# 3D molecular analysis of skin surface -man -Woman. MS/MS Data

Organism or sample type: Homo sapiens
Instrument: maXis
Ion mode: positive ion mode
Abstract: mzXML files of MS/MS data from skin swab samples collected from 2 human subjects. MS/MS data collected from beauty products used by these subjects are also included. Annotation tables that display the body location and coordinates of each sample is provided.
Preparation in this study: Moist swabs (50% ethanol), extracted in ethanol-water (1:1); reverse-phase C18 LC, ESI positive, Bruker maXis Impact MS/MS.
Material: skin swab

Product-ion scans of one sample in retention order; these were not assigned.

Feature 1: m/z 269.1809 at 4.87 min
#M/Z | abundance
267.1577 | 100
267.1176 | 25
259.1055 | 17
257.1231 | 23
251.2027 | 25
249.1409 | 20
246.9906 | 3
241.0682 | 32
233.1558 | 25
229.2100 | 35
226.0991 | 34
224.1402 | 28
223.1274 | 46
208.0206 | 23
204.0726 | 30
192.0141 | 22
188.1781 | 25
179.1434 | 25
171.8121 | 27
166.0415 | 26
159.0163 | 23
158.0716 | 27
154.0934 | 26
151.1161 | 34
149.0535 | 40
139.1123 | 19
111.0384 | 24

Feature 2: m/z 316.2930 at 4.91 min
#M/Z | abundance
314.3203 | 12
314.1792 | 13
299.2729 | 17
298.1378 | 12
281.2638 | 16
280.2643 | 100
279.1981 | 12
278.2462 | 12
275.7339 | 12
251.2602 | 26
250.2545 | 21
231.0575 | 13
228.1745 | 12
221.2356 | 16
207.0515 | 14
194.0962 | 13
187.1311 | 14
179.1833 | 12
178.1270 | 13
177.0160 | 13
171.1162 | 11
151.1136 | 16
125.0750 | 12
108.0886 | 13
99.0751 | 12
97.1020 | 13
95.0840 | 14
93.0695 | 12

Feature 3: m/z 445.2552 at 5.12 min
#M/Z | abundance
443.2573 | 21
442.7453 | 29
442.2232 | 22
434.7483 | 46
434.2499 | 42
431.2418 | 15
412.7394 | 14
411.2206 | 14
392.2072 | 15
382.7271 | 17
382.2328 | 15
381.7115 | 16
349.1856 | 14
346.7295 | 16
337.1942 | 24
315.6873 | 14
313.2697 | 16
310.1811 | 15
287.1532 | 33
250.1438 | 17
231.1241 | 21
230.1146 | 16
198.1542 | 19
172.1445 | 38
171.1383 | 100
171.0928 | 14
155.1054 | 14
108.0948 | 16

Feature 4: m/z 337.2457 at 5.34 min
#M/Z | abundance
335.2193 | 100
333.9346 | 13
333.3385 | 15
329.3210 | 23
320.2222 | 17
318.8881 | 19
316.9399 | 17
301.2278 | 17
298.1581 | 18
297.7802 | 25
265.1140 | 23
259.1082 | 26
257.1020 | 21
255.1861 | 18
249.0525 | 17
247.1779 | 23
239.0696 | 18
202.9537 | 17
201.0896 | 29
197.1104 | 21
186.8206 | 13
182.1980 | 22
159.9082 | 17
154.0783 | 16
141.0932 | 13
121.0392 | 21
116.0663 | 27
95.0827 | 22

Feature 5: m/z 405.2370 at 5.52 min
#M/Z | abundance
403.2843 | 87
403.2491 | 70
403.2056 | 72
388.2756 | 77
387.2449 | 68
385.2931 | 66
369.2710 | 83
363.1659 | 92
351.1831 | 70
338.1230 | 75
337.1019 | 81
330.1633 | 77
327.2767 | 83
277.1533 | 94
273.1786 | 72
273.0799 | 83
240.9846 | 94
238.1322 | 77
237.0769 | 77
235.1320 | 66
231.1452 | 98
224.1162 | 85
201.1264 | 72
151.1160 | 100
149.0583 | 70
148.0636 | 72
122.0266 | 92
99.0433 | 94

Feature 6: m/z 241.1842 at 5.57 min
#M/Z | abundance
239.0903 | 100
232.1429 | 56
231.0514 | 42
228.0512 | 32
223.1582 | 37
223.0657 | 16
222.1897 | 27
222.1600 | 24
222.1185 | 55
221.1852 | 36
219.1181 | 56
208.0578 | 47
205.1200 | 41
203.1807 | 35
198.0393 | 15
197.1413 | 51
197.0044 | 31
181.1895 | 31
163.0061 | 45
161.9939 | 31
159.1140 | 43
140.0762 | 47
133.0897 | 39
113.0946 | 28
107.0853 | 39
100.8639 | 43
94.8675 | 35
93.9200 | 11

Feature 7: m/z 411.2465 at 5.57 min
#M/Z | abundance
409.2453 | 63
409.1979 | 100
409.0803 | 66
406.0188 | 82
403.2405 | 82
380.7866 | 74
366.6788 | 91
365.8066 | 78
357.1720 | 65
351.2540 | 66
346.9814 | 71
327.1795 | 75
323.1744 | 63
321.3024 | 80
291.1959 | 74
273.9554 | 85
271.1659 | 69
267.9898 | 83
245.1235 | 85
231.1785 | 86
209.0464 | 66
193.1546 | 71
183.0995 | 62
179.1353 | 62
155.0830 | 88
143.9801 | 62
109.0965 | 91
107.0833 | 63

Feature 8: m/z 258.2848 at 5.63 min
#M/Z | abundance
256.1695 | 56
256.1281 | 100
252.7630 | 83
247.2093 | 58
241.1050 | 85
214.1065 | 69
209.0493 | 75
191.0994 | 88
163.0747 | 68
121.0962 | 80

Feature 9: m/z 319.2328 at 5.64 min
#M/Z | abundance
317.3240 | 100
317.2144 | 34
317.1761 | 25
317.1302 | 22
316.3171 | 17
301.2141 | 23
300.2041 | 19
287.2562 | 18
287.0673 | 15
283.1859 | 16
275.2085 | 20
246.2246 | 16
235.2357 | 13
231.0543 | 20
229.1163 | 16
221.1525 | 20
221.0845 | 20
217.1018 | 13
213.1059 | 18
213.0739 | 9
211.2072 | 15
195.0233 | 17
193.0052 | 14
174.0679 | 21
168.0553 | 13
156.0735 | 20
137.0658 | 13
132.8946 | 8

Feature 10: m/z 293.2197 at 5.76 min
#M/Z | abundance
291.1972 | 24
290.1719 | 26
284.1353 | 19
275.2108 | 22
274.1670 | 29
273.2217 | 25
263.1451 | 34
247.2031 | 21
245.0650 | 29
236.1010 | 27
223.1495 | 26
187.1152 | 20
186.1038 | 29
179.1118 | 18
160.1342 | 40
159.1170 | 26
152.1140 | 19
151.1105 | 100
149.1290 | 20
148.0713 | 19
137.0918 | 24
135.1159 | 19
134.1092 | 28
109.0989 | 24
109.0656 | 23
107.0794 | 20
95.0839 | 34
95.0403 | 23

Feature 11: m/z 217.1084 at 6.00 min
#M/Z | abundance
188.1776 | 100
177.0078 | 56
171.1026 | 70
170.0943 | 76
155.1051 | 47
146.1132 | 29

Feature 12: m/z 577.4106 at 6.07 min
#M/Z | abundance
575.3849 | 41
575.3251 | 100
574.3081 | 72
566.8250 | 53
559.3774 | 41
555.7543 | 46
547.2715 | 45
541.3456 | 42
444.2566 | 42
365.1372 | 75
361.1931 | 71
356.2164 | 40
340.1526 | 43
333.1998 | 40
295.1959 | 42
293.1410 | 40
283.2389 | 49
275.1188 | 79
267.1135 | 47
259.1655 | 49
243.2042 | 46
228.1618 | 46
175.0799 | 39
159.0810 | 43
147.1170 | 44
135.1152 | 46
133.0803 | 47
95.0515 | 47

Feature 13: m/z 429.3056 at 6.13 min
#M/Z | abundance
427.2211 | 86
426.3612 | 71
422.2419 | 87
420.7873 | 73
413.2768 | 77
411.3209 | 75
410.1633 | 84
409.2712 | 79
401.2404 | 70
393.2557 | 75
368.8806 | 95
365.2278 | 96
349.1308 | 87
323.3243 | 87
317.1276 | 77
300.1062 | 77
295.1881 | 82
289.2156 | 70
287.1851 | 84
277.1828 | 100
255.1669 | 86
239.1649 | 73
233.1492 | 70
209.1844 | 89
205.1340 | 82
193.1239 | 84
121.0983 | 77
109.1005 | 98

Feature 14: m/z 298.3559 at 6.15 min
#M/Z | abundance
296.0074 | 38
285.2056 | 63
282.0049 | 60
281.0399 | 60
257.3238 | 20
256.2714 | 29
253.1460 | 66
241.1544 | 58
229.0379 | 55
215.1269 | 75
205.2169 | 62
195.1428 | 55
184.9999 | 42
183.0668 | 68
181.0849 | 100
176.0032 | 77
172.1016 | 63
165.1679 | 57
156.0784 | 63
126.0986 | 60
111.1075 | 68

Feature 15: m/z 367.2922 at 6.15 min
#M/Z | abundance
365.2347 | 29
365.1343 | 100
351.2725 | 30
350.1693 | 34
349.2798 | 22
348.2540 | 34
347.2519 | 32
344.1954 | 28
328.1880 | 24
327.2024 | 27
327.1289 | 19
318.8277 | 26
296.1855 | 29
279.2411 | 32
277.9257 | 31
269.1475 | 23
259.9162 | 22
259.2461 | 24
255.7969 | 18
223.1607 | 24
201.1376 | 25
188.7789 | 21
181.1573 | 22
175.1195 | 39
172.0050 | 19
142.9408 | 22
114.1191 | 19
105.0683 | 27

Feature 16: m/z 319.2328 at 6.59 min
#M/Z | abundance
317.2026 | 37
304.8694 | 24
304.2339 | 64
303.1795 | 66
302.1892 | 100
299.9240 | 18
299.7551 | 55
283.1661 | 90
274.9909 | 45
253.1937 | 88
236.0975 | 24
234.0774 | 52
211.0425 | 63
205.1287 | 82
195.9612 | 60
114.8518 | 61

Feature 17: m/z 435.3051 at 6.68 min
#M/Z | abundance
433.7351 | 55
433.3228 | 64
433.1610 | 61
432.7607 | 90
432.2861 | 44
424.7946 | 44
424.3002 | 89
410.2400 | 93
402.7441 | 45
362.2256 | 43
355.2860 | 43
355.0422 | 52
351.6899 | 42
351.1992 | 81
342.1822 | 43
340.2190 | 49
317.7872 | 45
301.2677 | 41
278.1014 | 47
268.0596 | 41
261.0949 | 46
221.1938 | 43
210.1189 | 53
188.0986 | 100
185.1135 | 41
177.1096 | 44
139.0838 | 43
135.1131 | 51

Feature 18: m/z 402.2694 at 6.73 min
#M/Z | abundance
400.3129 | 66
400.2603 | 41
399.3078 | 100
399.2807 | 39
399.2417 | 38
399.1939 | 41
392.4116 | 51
387.2563 | 38
386.2230 | 32
384.3011 | 31
382.3101 | 34
356.6602 | 36
347.1887 | 44
343.2248 | 38
337.2083 | 28
326.1648 | 34
307.1807 | 28
303.1929 | 28
285.1550 | 40
283.1824 | 32
269.1049 | 35
265.1302 | 29
259.0473 | 29
219.1267 | 41
197.0210 | 28
181.1223 | 30
179.1058 | 31
137.0074 | 32

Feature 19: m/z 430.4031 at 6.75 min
#M/Z | abundance
428.3656 | 8
422.7034 | 7
367.2992 | 6
333.2968 | 5
331.1032 | 4
326.8331 | 5
325.7115 | 4
324.1115 | 5
323.2271 | 5
312.2988 | 33
311.2916 | 100
296.2944 | 5
290.2009 | 5
285.8943 | 6
269.2154 | 5
267.2793 | 5
243.1762 | 4
227.0628 | 4
189.9780 | 5
189.2244 | 5
177.1055 | 6
171.0870 | 4
124.1149 | 4
109.0996 | 6
102.0926 | 6
85.9825 | 5

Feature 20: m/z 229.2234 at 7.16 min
#M/Z | abundance
227.1545 | 83
223.8449 | 83
216.1438 | 88
198.1147 | 97
196.1197 | 81
191.1791 | 33
187.9812 | 71
153.0893 | 59
131.1019 | 74
124.0996 | 81
117.0913 | 100
112.9464 | 43
110.1069 | 57
104.0751 | 29
103.0785 | 81
100.9598 | 60

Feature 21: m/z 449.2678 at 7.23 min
#M/Z | abundance
447.2959 | 5
447.2820 | 10
447.2729 | 5
446.6977 | 5
401.3321 | 5
387.2719 | 5
371.2958 | 7
370.3014 | 21
369.2988 | 100
365.1556 | 5
332.2637 | 4
315.0259 | 5
314.7858 | 7
313.9460 | 5
311.2507 | 6
302.0815 | 6
294.2089 | 7
259.8102 | 5
247.1027 | 6
245.1981 | 7
226.0029 | 5
219.0943 | 5
217.1837 | 6
207.2316 | 6
177.1137 | 7
170.0814 | 6
109.0694 | 10
107.0811 | 6

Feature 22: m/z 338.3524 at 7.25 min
#M/Z | abundance
322.3359 | 76
321.3120 | 100
317.1877 | 29
303.2974 | 61
300.1647 | 48
285.0541 | 29
273.2242 | 34
268.2664 | 50
265.2467 | 43
257.1639 | 49
254.2523 | 45
251.2336 | 51
246.9149 | 56
245.1824 | 56
231.1327 | 63
209.0807 | 43
205.8244 | 43
205.2024 | 37
199.1552 | 41
192.1874 | 44
177.1587 | 39
170.1566 | 50
156.1377 | 50
137.1355 | 62
125.1371 | 46
110.8495 | 68
95.0865 | 40
93.0904 | 43

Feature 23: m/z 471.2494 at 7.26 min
#M/Z | abundance
469.4756 | 50
469.3745 | 100
469.3250 | 55
435.2633 | 49
433.3265 | 61
432.2376 | 55
409.3051 | 45
408.2428 | 65
402.2055 | 52
392.3444 | 51
391.3418 | 44
347.2478 | 45
339.6905 | 46
337.2411 | 56
300.0957 | 64
294.2922 | 61
285.2019 | 48
269.1472 | 46
267.2048 | 42
263.2022 | 42
241.2252 | 51
215.1500 | 45
185.8398 | 52
185.0917 | 49
175.1091 | 56
173.1237 | 42
141.9881 | 59
125.0592 | 59

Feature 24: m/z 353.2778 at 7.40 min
#M/Z | abundance
351.3501 | 26
351.2904 | 37
351.2494 | 31
338.3437 | 74
337.2990 | 28
336.3131 | 34
324.2048 | 42
321.3145 | 60
315.1951 | 34
314.2806 | 33
314.2101 | 38
313.2883 | 50
313.1777 | 100
310.3029 | 24
303.3033 | 30
302.1468 | 28
295.2608 | 30
278.0645 | 37
254.2454 | 34
241.1072 | 33
231.1355 | 30
195.0340 | 31
167.1326 | 34
165.1548 | 36
140.0005 | 27
131.0812 | 30
111.0653 | 37
98.9758 | 30

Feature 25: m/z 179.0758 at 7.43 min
#M/Z | abundance
165.0704 | 12
163.1557 | 6
162.0619 | 22
161.0583 | 100
148.1093 | 30
133.0675 | 28
118.0320 | 23
103.0481 | 17

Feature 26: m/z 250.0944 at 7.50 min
#M/Z | abundance
234.0799 | 7
233.9642 | 4
233.0748 | 46
232.0744 | 100
216.2548 | 5
204.0779 | 16
203.0750 | 24
202.0630 | 10
201.0555 | 9
192.0439 | 11
184.8346 | 9
182.0850 | 10
179.0630 | 10
178.0851 | 9
178.0742 | 7
178.0683 | 7
177.0677 | 21
176.0630 | 19
171.1758 | 4
160.1926 | 13
151.0546 | 6
129.0363 | 9
128.0503 | 12
121.0282 | 10
105.0335 | 11

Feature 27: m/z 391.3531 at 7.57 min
#M/Z | abundance
389.2443 | 26
347.3109 | 35
346.2029 | 42
340.1933 | 38
339.0124 | 27
331.2631 | 27
329.3533 | 15
329.1186 | 26
329.0825 | 21
329.0247 | 24
328.6602 | 10
327.0963 | 22
320.9774 | 39
285.2827 | 35
255.1764 | 31
251.0413 | 42
197.2277 | 47
197.1354 | 10
195.1213 | 100
177.1084 | 36
143.0811 | 26
133.0868 | 38
115.9462 | 13
111.1170 | 52
109.0984 | 38
107.0687 | 33
92.0526 | 59

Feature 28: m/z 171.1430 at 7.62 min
#M/Z | abundance
157.0694 | 61
142.4628 | 94
130.9652 | 100

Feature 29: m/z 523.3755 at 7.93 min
#M/Z | abundance
521.5877 | 32
521.3457 | 100
515.8358 | 29
506.2172 | 25
490.3095 | 25
483.3628 | 36
483.2665 | 38
479.2847 | 34
469.2687 | 28
459.3157 | 26
422.3358 | 43
405.3688 | 26
382.0064 | 24
369.2742 | 33
307.9065 | 28
298.3434 | 35
297.1655 | 34
268.1947 | 28
234.7351 | 22
227.1981 | 27
211.0912 | 33
210.1179 | 21
207.0597 | 38
169.0809 | 24
167.1816 | 35
134.0925 | 38
122.9670 | 22
95.0846 | 35

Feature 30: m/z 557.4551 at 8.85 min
#M/Z | abundance
555.4688 | 59
555.3991 | 51
554.9060 | 72
554.3956 | 79
553.8749 | 82
552.7516 | 46
552.5248 | 46
526.4122 | 66
522.6883 | 82
488.1966 | 51
487.7746 | 54
469.2127 | 64
433.2189 | 48
422.0128 | 51
391.1667 | 100
389.2050 | 75
372.9473 | 46
362.9076 | 92
355.0908 | 48
344.6678 | 54
311.9321 | 52
295.3501 | 52
185.0999 | 77
183.2067 | 57
101.0558 | 61
99.0749 | 82

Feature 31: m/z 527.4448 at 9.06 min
#M/Z | abundance
525.5944 | 24
525.2956 | 100
525.2112 | 27
524.6003 | 30
524.4863 | 27
524.2250 | 32
524.1126 | 26
509.4007 | 25
507.3904 | 27
497.1898 | 31
482.3738 | 30
451.5218 | 25
441.8436 | 33
440.0633 | 24
434.1425 | 34
429.0323 | 24
419.2245 | 33
408.0292 | 25
353.9961 | 30
334.1158 | 30
309.9909 | 34
291.1442 | 33
288.0453 | 28
269.0848 | 33
227.2038 | 41
221.9251 | 30
174.9877 | 31
124.0595 | 31

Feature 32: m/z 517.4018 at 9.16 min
#M/Z | abundance
515.6553 | 36
515.3531 | 42
515.2667 | 21
514.3455 | 22
510.6916 | 21
497.4082 | 21
486.3078 | 41
448.9214 | 22
442.2335 | 21
404.0722 | 32
382.3101 | 22
378.9012 | 25
371.3732 | 29
315.0023 | 29
312.9981 | 39
307.2609 | 21
287.9681 | 21
283.2527 | 24
281.9446 | 23
279.0481 | 36
247.0120 | 35
242.9284 | 37
234.1197 | 34
233.1118 | 100
233.0338 | 25
226.9373 | 23
184.8917 | 21
135.0036 | 42

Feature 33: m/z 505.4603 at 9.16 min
#M/Z | abundance
505.4568 | 27
503.3067 | 17
477.7569 | 22
468.1788 | 26
445.9914 | 14
443.7456 | 29
437.2172 | 20
436.9717 | 14
435.2303 | 22
430.2623 | 17
420.9139 | 31
393.0466 | 18
383.3069 | 24
371.3463 | 33
368.9418 | 21
368.0135 | 27
351.2387 | 25
315.0125 | 25
313.3362 | 28
313.3117 | 100
303.9488 | 20
270.9690 | 25
256.9056 | 17
256.2758 | 62
255.2704 | 80
251.1754 | 27
135.0021 | 30
127.1444 | 30

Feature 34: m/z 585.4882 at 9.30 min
#M/Z | abundance
583.8656 | 52
568.3556 | 52
567.4734 | 42
543.3345 | 51
517.2051 | 43
515.3240 | 65
498.2283 | 49
490.0044 | 46
471.1189 | 48
459.3445 | 51
411.8083 | 39
389.2433 | 43
377.3366 | 46
365.0101 | 55
348.8473 | 39
319.1003 | 51
315.0047 | 100
314.9650 | 53
309.2447 | 65
270.9781 | 64
260.9528 | 56
226.9517 | 48
184.8883 | 48
173.0736 | 42
162.0490 | 53
158.9628 | 47
135.0019 | 40
134.0576 | 40

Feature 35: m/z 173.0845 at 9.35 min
#M/Z | abundance
160.1037 | 79
160.0861 | 100
159.0905 | 62
156.0726 | 60
150.9879 | 75
148.1523 | 74
133.0749 | 75

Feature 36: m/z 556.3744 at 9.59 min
#M/Z | abundance
554.5831 | 39
554.4201 | 55
554.3859 | 100
554.3578 | 46
553.2971 | 57
539.7332 | 46
536.4877 | 54
535.5032 | 61
492.8870 | 39
469.1959 | 42
469.1527 | 50
446.8283 | 47
420.8896 | 56
396.8000 | 44
381.2875 | 49
362.9193 | 53
338.9796 | 51
315.0014 | 47
297.1521 | 45
286.9526 | 47
270.9724 | 60
263.2551 | 50
191.1956 | 54

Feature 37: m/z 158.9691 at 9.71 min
#M/Z | abundance
146.0843 | 100
145.0758 | 61
115.8477 | 47
104.0426 | 38
76.9714 | 67

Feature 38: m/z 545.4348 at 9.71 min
#M/Z | abundance
543.7118 | 30
543.4705 | 19
543.3915 | 33
542.2556 | 19
526.4991 | 27
514.8421 | 24
507.2165 | 22
479.1891 | 23
430.9107 | 23
408.9390 | 20
406.9493 | 20
402.7527 | 14
362.9494 | 19
342.0533 | 20
299.9752 | 23
281.9279 | 23
276.8947 | 32
271.9757 | 14
270.9754 | 100
269.2682 | 25
252.2632 | 21
234.1227 | 20
233.1136 | 25
200.9512 | 17
174.9775 | 24
135.8683 | 23
135.8289 | 30
101.8979 | 27

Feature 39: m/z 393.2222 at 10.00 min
#M/Z | abundance
391.3716 | 25
391.2417 | 41
391.2063 | 95
391.1078 | 68
352.3026 | 100
309.0042 | 57
305.2688 | 45
283.0150 | 34
278.9916 | 71
247.0121 | 55
226.9553 | 61
133.0965 | 43

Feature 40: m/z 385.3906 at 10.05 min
#M/Z | abundance
383.3963 | 19
383.3106 | 23
383.2755 | 22
383.0340 | 29
365.2353 | 19
359.7411 | 13
341.1703 | 30
341.0196 | 7
338.9170 | 26
328.8983 | 24
328.0723 | 10
325.3489 | 19
325.3253 | 90
324.3736 | 13
324.3268 | 100
316.2032 | 28
314.2068 | 16
301.2172 | 41
274.9507 | 28
238.7618 | 19
236.1398 | 39
212.1045 | 29
205.1653 | 25
201.9426 | 32
171.1940 | 7
149.1382 | 34

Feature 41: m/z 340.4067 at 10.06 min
#M/Z | abundance
333.2728 | 71
314.8704 | 60
305.8530 | 29
302.7597 | 21
301.2172 | 100
248.8325 | 9
143.1287 | 43
140.1844 | 16
140.1608 | 76

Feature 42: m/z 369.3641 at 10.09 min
#M/Z | abundance
367.6879 | 35
324.3294 | 52
275.2721 | 35
249.2496 | 36
244.2135 | 61
243.2089 | 44
215.1761 | 35
208.2148 | 35
205.1990 | 37
203.1782 | 59
202.1684 | 32
201.1559 | 37
190.9254 | 34
180.1882 | 41
179.1799 | 34
175.1429 | 35
163.1443 | 38
162.1358 | 37
161.1299 | 35
159.0180 | 37
151.1472 | 43
149.1353 | 44
147.1168 | 35
135.1174 | 59
121.1005 | 66
109.1023 | 100
106.0679 | 42
105.0659 | 60

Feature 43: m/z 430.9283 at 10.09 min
#M/Z | abundance
430.9259 | 17
429.3657 | 34
429.3154 | 27
429.2791 | 25
429.2444 | 31
428.3677 | 22
418.0349 | 29
389.3139 | 23
378.4391 | 19
363.9408 | 28
362.9307 | 61
311.9277 | 28
311.3066 | 28
294.9355 | 29
294.9048 | 13
293.9657 | 30
278.0773 | 21
273.7830 | 4
236.0413 | 10
227.9520 | 38
226.9544 | 100
216.1226 | 23
170.9359 | 24
158.0182 | 35
135.0040 | 35

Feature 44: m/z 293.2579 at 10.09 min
#M/Z | abundance
275.2306 | 14
274.2212 | 12
273.2103 | 20
253.1767 | 18
248.0947 | 6
229.2871 | 12
228.1915 | 8
227.8489 | 10
226.9512 | 100
161.1347 | 24
160.1321 | 19
158.9654 | 26
142.1205 | 17
102.0908 | 22
98.0945 | 15

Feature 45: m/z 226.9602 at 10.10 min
#M/Z | abundance
225.1031 | 31
219.7841 | 20
209.1095 | 45
208.1637 | 61
186.1085 | 45
185.1095 | 100
184.0859 | 39
182.0851 | 52
181.0767 | 7
172.0962 | 55
167.1431 | 54
158.9606 | 44
144.1830 | 22
134.0948 | 45
123.1216 | 29
118.1251 | 9
118.0732 | 55
111.0780 | 41
90.9769 | 67
